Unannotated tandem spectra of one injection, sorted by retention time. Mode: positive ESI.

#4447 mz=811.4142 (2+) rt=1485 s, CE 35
736.671/999,
680.497/338,
788.187/190,
679.761/179,
1164.546/155,
737.527/153,
666.043/126,
722.644/113,
1165.606/108,
1065.504/70,
1221.624/68,
794.052/60,
793.195/52,
1166.684/49,
789.120/46,
728.286/42,
1066.538/42,
308.137/41,
1222.611/40,
994.497/38,
802.146/37,
666.961/31,
681.501/26,
995.503/24,
1223.590/23,
456.238/22,
1067.586/21,
780.310/20

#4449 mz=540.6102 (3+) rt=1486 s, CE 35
522.791/999,
523.476/860,
376.813/829,
440.047/767,
736.608/695,
494.905/651,
482.328/587,
442.527/549,
525.195/525,
504.217/524,
297.342/522,
512.290/518,
246.040/487,
430.495/417,
405.340/379,
462.404/369,
294.033/300,
485.959/129,
365.397/107,
347.413/98

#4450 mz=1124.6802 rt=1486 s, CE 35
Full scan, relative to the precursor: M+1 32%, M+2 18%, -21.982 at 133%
1066.655/999,
1065.698/605,
1106.636/287,
1105.653/136,
995.558/67,
994.606/56,
1038.603/40,
1096.703/40,
1037.677/29,
1095.647/25

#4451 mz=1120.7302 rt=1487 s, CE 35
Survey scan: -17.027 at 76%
989.939/999,
878.119/789,
1010.703/763,
879.117/412,
1007.644/411,
890.016/353,
964.899/324,
1032.898/265,
1079.851/260,
860.860/250,
980.602/236,
1077.664/198,
1064.062/196,
1052.129/178,
1062.903/137,
994.538/121,
738.605/116,
677.825/109,
655.076/102,
912.808/85,
604.559/84,
722.235/83,
488.229/83,
797.663/83,
1093.903/74,
577.514/69,
534.124/64,
778.147/61,
350.856/59,
554.005/55

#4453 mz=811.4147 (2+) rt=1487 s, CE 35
736.703/999,
680.513/359,
679.822/222,
788.238/221,
737.487/177,
1164.549/150,
722.758/138,
1165.547/129,
666.605/94,
665.908/71,
1065.561/66,
801.745/62,
1222.676/62,
1221.630/53,
793.195/51,
1066.479/49,
794.050/47,
727.820/46,
1166.533/35,
789.168/31,
994.409/27,
728.740/24,
723.499/22,
995.512/21,
308.284/21

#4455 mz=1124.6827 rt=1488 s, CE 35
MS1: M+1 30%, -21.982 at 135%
1065.622/999,
1066.655/876,
1105.615/235,
1106.613/220,
994.565/76,
995.594/61,
1037.666/39,
1096.703/33,
1038.729/32,
1095.618/28,
863.525/26,
864.586/20

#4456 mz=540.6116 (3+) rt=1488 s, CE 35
522.491/999,
466.570/796,
496.480/744,
523.301/708,
662.568/560,
475.694/552,
421.171/549,
610.234/500,
456.394/469,
222.864/411,
680.632/359,
471.308/329,
366.544/292,
511.547/277,
513.316/204,
327.676/198,
322.996/197,
276.412/197,
453.272/190,
339.276/167,
518.057/125,
485.184/124,
378.277/123,
472.022/108,
158.305/79

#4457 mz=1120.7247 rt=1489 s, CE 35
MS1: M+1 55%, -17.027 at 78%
1022.228/999,
990.480/783,
989.785/632,
897.366/604,
1010.574/588,
1071.179/523,
889.977/516,
1093.723/503,
1056.709/426,
1007.327/404,
882.517/403,
758.292/377,
1062.669/362,
1007.939/223,
1015.555/216,
957.928/204,
1084.039/193,
827.506/168,
1077.834/168,
877.927/160,
1088.288/158,
448.366/138

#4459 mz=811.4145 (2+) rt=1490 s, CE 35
736.650/999,
680.500/350,
737.480/242,
679.868/210,
788.578/149,
1165.639/131,
722.785/129,
1164.588/124,
666.154/118,
794.113/84,
787.815/80,
793.191/75,
1065.542/68,
1066.475/57,
994.574/52,
1221.613/50,
1222.548/50,
723.539/42,
1166.624/33,
801.503/32,
728.368/29,
308.244/28,
995.514/27,
727.720/24,
681.381/24,
666.917/22,
802.328/21

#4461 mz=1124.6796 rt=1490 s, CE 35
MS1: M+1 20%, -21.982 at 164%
1066.619/999,
1065.700/995,
1106.672/245,
1105.691/215,
994.607/75,
995.644/65,
1038.624/43,
1096.746/36,
1037.720/33,
1095.703/32,
863.515/24,
864.601/21,
1062.774/20

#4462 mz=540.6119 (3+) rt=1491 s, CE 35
404.201/999,
495.332/631,
481.847/603,
486.409/516,
450.217/503,
326.674/462,
496.108/418,
462.165/396,
333.030/390,
422.209/381,
493.900/363,
376.958/289,
359.224/281,
296.910/262,
521.717/242,
472.262/219,
484.976/189,
768.367/170,
309.426/161,
378.699/152,
379.444/152,
310.423/134,
363.045/115,
512.996/98

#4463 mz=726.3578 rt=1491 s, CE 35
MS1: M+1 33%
702.995/999,
707.682/846,
609.464/641,
700.756/508,
708.347/479,
673.074/471,
620.571/424,
682.375/403,
628.501/342,
515.237/274,
440.373/269,
548.968/231,
655.284/222,
627.459/219,
613.670/218,
678.559/182,
591.544/175,
605.281/170,
626.213/161,
676.665/159,
564.209/156,
623.770/156,
706.069/131,
593.388/129,
523.117/100,
666.139/97,
668.354/77,
545.900/70,
525.512/35

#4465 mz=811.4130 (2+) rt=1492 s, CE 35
736.626/999,
680.117/486,
737.464/233,
666.266/164,
1164.601/157,
788.617/133,
793.812/132,
723.021/126,
1165.632/123,
680.953/105,
787.814/80,
1065.490/76,
722.402/53,
1066.511/52,
1221.679/51,
801.966/49,
1222.631/49,
1166.628/47,
727.709/45,
994.470/42,
792.938/32,
728.560/30,
456.214/24,
308.181/23,
538.404/22,
1067.567/22

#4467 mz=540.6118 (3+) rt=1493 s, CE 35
484.224/999,
514.206/966,
405.333/935,
285.090/879,
468.827/744,
486.339/593,
495.302/574,
492.552/508,
378.496/485,
826.523/481,
523.295/467,
994.232/393,
701.414/309,
390.109/277,
467.148/247,
506.537/228,
522.537/212,
633.198/205,
794.521/175,
496.966/136,
223.355/128,
441.517/121,
377.160/105,
290.173/104,
361.181/75

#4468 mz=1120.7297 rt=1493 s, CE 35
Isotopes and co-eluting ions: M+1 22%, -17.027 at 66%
990.020/999,
1093.918/299,
1051.172/276,
878.122/250,
851.134/239,
1007.796/205,
472.974/166,
677.880/164,
926.340/143,
879.688/133,
810.636/128,
666.324/127,
777.863/122,
652.254/99,
781.396/95,
1084.265/85,
994.632/75,
964.727/70,
898.863/64,
545.702/48,
629.957/46,
784.420/43,
722.505/22,
835.502/22

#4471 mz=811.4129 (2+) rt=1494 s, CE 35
736.604/999,
680.099/447,
737.462/184,
788.062/176,
1164.501/131,
1165.609/108,
722.581/101,
793.311/84,
680.927/83,
665.848/68,
666.527/68,
1065.472/68,
1221.557/61,
788.985/48,
1222.658/47,
1066.448/43,
728.087/41,
994.461/39,
1166.596/38,
801.660/32,
794.091/30,
308.274/27,
995.540/25,
439.065/21,
723.340/21

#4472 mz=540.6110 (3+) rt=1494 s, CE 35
736.502/999,
394.376/694,
523.258/412,
398.339/387,
506.137/360,
378.365/337,
906.476/318,
470.230/315,
448.025/314,
495.582/278,
510.795/273,
429.478/211,
481.175/205,
285.300/204,
512.434/199,
517.001/180,
471.872/163,
808.740/134,
441.374/123,
270.332/89,
496.940/88,
315.395/78,
582.552/73,
456.064/59,
501.146/58

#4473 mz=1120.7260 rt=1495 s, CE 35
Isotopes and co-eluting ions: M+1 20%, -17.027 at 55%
1010.600/999,
1093.730/786,
990.400/627,
1062.552/587,
1021.693/457,
1060.198/452,
785.745/395,
777.740/383,
678.099/299,
877.981/250,
640.490/226,
784.726/215,
857.842/211,
695.046/189,
1007.780/178,
1092.537/173,
1076.787/149,
765.937/148,
890.041/118,
879.173/100,
778.791/88,
994.975/48

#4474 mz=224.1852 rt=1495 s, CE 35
208.168/999,
207.164/240,
210.093/76,
182.912/70,
197.171/63,
170.164/54,
178.068/51,
189.044/51,
209.167/43,
196.117/41,
160.990/40,
199.146/37,
167.919/22,
190.048/21

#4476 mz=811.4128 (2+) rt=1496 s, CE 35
736.744/999,
680.234/462,
737.471/275,
1165.558/192,
788.322/155,
722.824/144,
680.915/131,
666.120/130,
1164.534/117,
793.561/104,
788.960/74,
1066.526/74,
1221.786/63,
1166.637/60,
728.051/52,
1222.702/51,
1223.721/44,
723.636/41,
666.973/40,
1065.408/39,
802.553/37,
456.131/30,
995.701/29,
801.693/28,
794.453/27,
1067.535/24,
308.356/24,
671.869/22

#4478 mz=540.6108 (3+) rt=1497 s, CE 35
498.629/999,
522.292/711,
476.684/345,
484.822/331,
310.503/259,
351.368/237,
423.046/208,
530.988/199,
735.830/192,
737.280/189,
450.425/181,
523.378/178,
995.703/175,
496.676/168,
381.464/159,
215.810/157,
353.398/138,
489.919/130,
525.296/116,
193.117/112,
415.080/92,
327.213/91,
470.514/57,
446.113/50,
407.053/33

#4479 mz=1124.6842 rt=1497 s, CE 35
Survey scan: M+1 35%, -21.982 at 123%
1066.678/999,
1065.731/951,
1106.670/262,
1105.709/241,
995.760/67,
994.622/66,
1096.725/38,
1095.627/37,
1037.915/33,
1038.712/26,
863.627/24

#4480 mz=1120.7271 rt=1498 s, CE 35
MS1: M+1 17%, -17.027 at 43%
877.889/999,
1093.880/874,
989.848/477,
1016.511/400,
1007.201/392,
889.884/252,
1098.562/230,
722.273/206,
1089.139/195,
666.091/179,
1010.464/159,
557.115/140,
1062.218/123,
663.937/119,
964.671/119,
892.549/118,
949.630/111,
651.724/110,
1007.845/102,
664.953/99,
436.220/97,
858.218/92,
1017.551/84,
820.423/79,
863.515/76,
724.329/71,
1088.503/69,
551.683/65,
777.991/63,
912.331/61,
555.262/55,
970.587/55,
640.471/39,
1049.750/39,
775.089/33,
828.197/33

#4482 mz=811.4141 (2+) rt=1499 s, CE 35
736.615/999,
680.129/447,
737.467/176,
788.163/164,
1164.562/131,
722.703/111,
1165.564/106,
680.988/105,
666.531/79,
793.979/64,
1065.599/61,
728.055/59,
1222.586/58,
788.946/57,
1221.599/57,
793.210/56,
665.826/56,
801.721/47,
994.408/44,
1066.563/42,
995.484/33,
1166.510/33,
308.305/29,
1223.692/21

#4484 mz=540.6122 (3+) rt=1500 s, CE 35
736.411/999,
737.019/949,
497.630/397,
525.545/324,
510.078/225,
611.311/220,
1065.447/215,
679.971/172,
491.276/157,
439.258/146,
582.981/130,
455.154/117,
717.533/117,
523.421/110,
467.492/107,
195.149/93,
440.438/86,
666.029/80,
520.269/77,
738.906/68,
450.087/63,
697.739/60,
1221.915/59,
460.479/54,
498.276/50,
742.328/49,
340.824/48,
494.999/47,
627.052/43,
241.248/41,
815.389/40,
513.059/40,
531.968/38,
1222.889/36,
253.282/36,
276.951/35

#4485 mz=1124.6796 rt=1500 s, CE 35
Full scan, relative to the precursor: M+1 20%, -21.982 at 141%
1066.616/999,
1065.647/966,
1105.665/250,
1106.638/224,
994.614/83,
995.646/65,
1038.678/38,
1095.650/36,
1096.666/35,
1037.645/34,
863.596/22,
864.466/21

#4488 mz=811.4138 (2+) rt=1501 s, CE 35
736.627/999,
680.124/487,
737.483/201,
788.152/186,
1164.530/160,
722.717/128,
1165.568/118,
666.542/97,
680.920/87,
793.322/82,
1065.439/70,
665.815/68,
1166.614/61,
801.757/59,
789.020/55,
1222.625/54,
1221.617/51,
727.613/48,
1066.473/47,
794.099/43,
994.506/38,
723.480/33,
308.328/32,
995.477/26,
456.222/25

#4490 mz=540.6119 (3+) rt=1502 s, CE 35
268.387/999,
499.098/984,
523.314/808,
522.252/793,
384.449/633,
495.308/575,
423.236/548,
736.225/524,
481.383/464,
459.255/418,
244.512/389,
496.889/338,
472.235/331,
363.047/322,
449.488/322,
207.249/299,
426.472/294,
295.880/204,
343.284/204,
406.403/196,
625.863/159,
490.117/139

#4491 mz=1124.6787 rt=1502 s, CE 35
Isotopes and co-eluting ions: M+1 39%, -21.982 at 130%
1066.633/999,
1065.601/786,
1106.658/250,
1105.666/198,
995.681/83,
994.635/63,
1038.639/42,
1037.594/38,
1096.742/35,
1095.620/23,
899.601/20

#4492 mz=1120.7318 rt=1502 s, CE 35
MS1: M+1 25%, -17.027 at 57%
1094.040/999,
890.170/876,
990.199/764,
863.624/702,
821.753/378,
1010.936/353,
878.416/341,
1062.636/302,
1077.567/252,
1111.940/234,
877.812/203,
992.271/179,
427.133/155,
767.109/151,
545.518/146,
915.725/117,
764.867/109,
677.973/108,
778.010/99,
436.255/90,
762.296/80,
994.594/46

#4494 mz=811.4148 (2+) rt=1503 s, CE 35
736.644/999,
680.130/471,
737.575/259,
788.268/145,
722.758/120,
1164.551/113,
1165.575/101,
665.931/81,
681.062/72,
1065.463/71,
666.624/65,
793.217/63,
788.922/59,
794.037/56,
1221.688/54,
1222.596/53,
1066.575/41,
1166.598/41,
723.553/39,
802.220/37,
994.457/33,
1223.650/26,
728.652/23,
456.233/22,
727.769/22,
995.543/21

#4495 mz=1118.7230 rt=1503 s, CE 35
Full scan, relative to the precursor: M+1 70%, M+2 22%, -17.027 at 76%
1066.441/999,
1077.927/884,
986.158/404,
1090.074/360,
892.169/357,
571.120/307,
1100.267/213

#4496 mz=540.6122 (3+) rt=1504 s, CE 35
496.492/999,
523.228/829,
527.535/730,
736.447/668,
404.662/665,
497.548/547,
354.269/484,
435.175/389,
504.129/380,
522.252/376,
242.931/341,
509.059/260,
505.172/236,
683.035/219,
801.566/180,
419.119/148,
273.008/140,
293.244/140,
424.276/108

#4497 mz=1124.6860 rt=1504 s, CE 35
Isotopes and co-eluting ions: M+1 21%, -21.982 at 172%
1066.621/999,
1065.632/796,
1106.625/247,
1105.633/172,
995.595/72,
994.623/61,
1096.644/33,
1095.604/27,
1038.691/27,
1037.648/25

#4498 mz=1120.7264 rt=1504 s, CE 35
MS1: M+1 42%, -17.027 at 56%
1063.330/999,
1049.754/845,
1075.451/784,
878.082/780,
821.736/723,
1093.517/681,
1007.873/568,
989.854/470,
789.949/422,
835.633/345,
982.502/330,
797.565/290,
948.704/269,
1010.846/249,
1001.393/244,
1015.544/240,
897.445/239,
785.278/219,
964.771/211,
1090.036/204,
321.969/180,
978.044/174,
992.778/158,
915.642/154,
1023.219/153,
1077.712/128,
912.715/118,
645.869/93,
766.044/83,
879.750/82,
654.268/78,
1103.198/77,
363.132/62,
864.513/53,
575.405/48,
1062.726/48

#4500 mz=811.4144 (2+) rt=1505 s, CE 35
736.718/999,
680.164/477,
788.673/184,
737.545/168,
1165.549/137,
1164.562/118,
666.563/101,
681.025/86,
722.794/84,
793.331/70,
1065.487/64,
1066.517/63,
801.785/61,
1222.614/57,
794.114/52,
665.765/51,
1221.733/50,
787.916/48,
1166.658/47,
723.543/32,
995.413/30,
994.433/28,
727.619/28,
538.293/26,
456.119/22,
1223.653/22,
308.133/21,
728.316/20

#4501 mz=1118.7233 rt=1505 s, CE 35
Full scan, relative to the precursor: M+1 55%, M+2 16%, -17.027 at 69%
780.703/999,
1034.377/763,
1072.425/721,
877.470/301,
397.242/184

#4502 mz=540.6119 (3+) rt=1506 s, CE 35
736.891/999,
736.238/725,
680.437/178,
498.080/177,
491.643/153,
523.548/114,
494.191/112,
509.741/95,
525.539/91,
481.075/77,
399.318/76,
456.100/66,
460.116/65,
484.393/64,
472.254/59,
522.690/59,
566.630/57,
287.279/54,
420.144/50,
504.963/48,
332.117/43,
679.747/42,
582.761/38,
195.100/38,
1331.586/35,
453.481/33,
378.191/30,
1065.965/28,
496.446/27,
737.545/26,
520.983/25,
627.498/22,
521.756/21

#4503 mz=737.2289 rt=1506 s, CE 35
369.112/999,
351.156/139,
207.111/123

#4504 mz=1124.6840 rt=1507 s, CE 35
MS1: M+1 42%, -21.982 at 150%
1065.697/999,
1066.659/855,
1105.702/236,
1106.684/212,
994.562/71,
995.625/60,
1095.671/39,
1038.711/35,
1096.775/31,
1037.688/31,
863.534/29

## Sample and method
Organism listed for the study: Brassica oleracea var. capitata
Instrument: LTQ-FT (Thermo Fisher Scientific)
Sample: tissue: leaf; organism: Brassica oleracea var. capitata; cultivar: YR Tenkuu
Title: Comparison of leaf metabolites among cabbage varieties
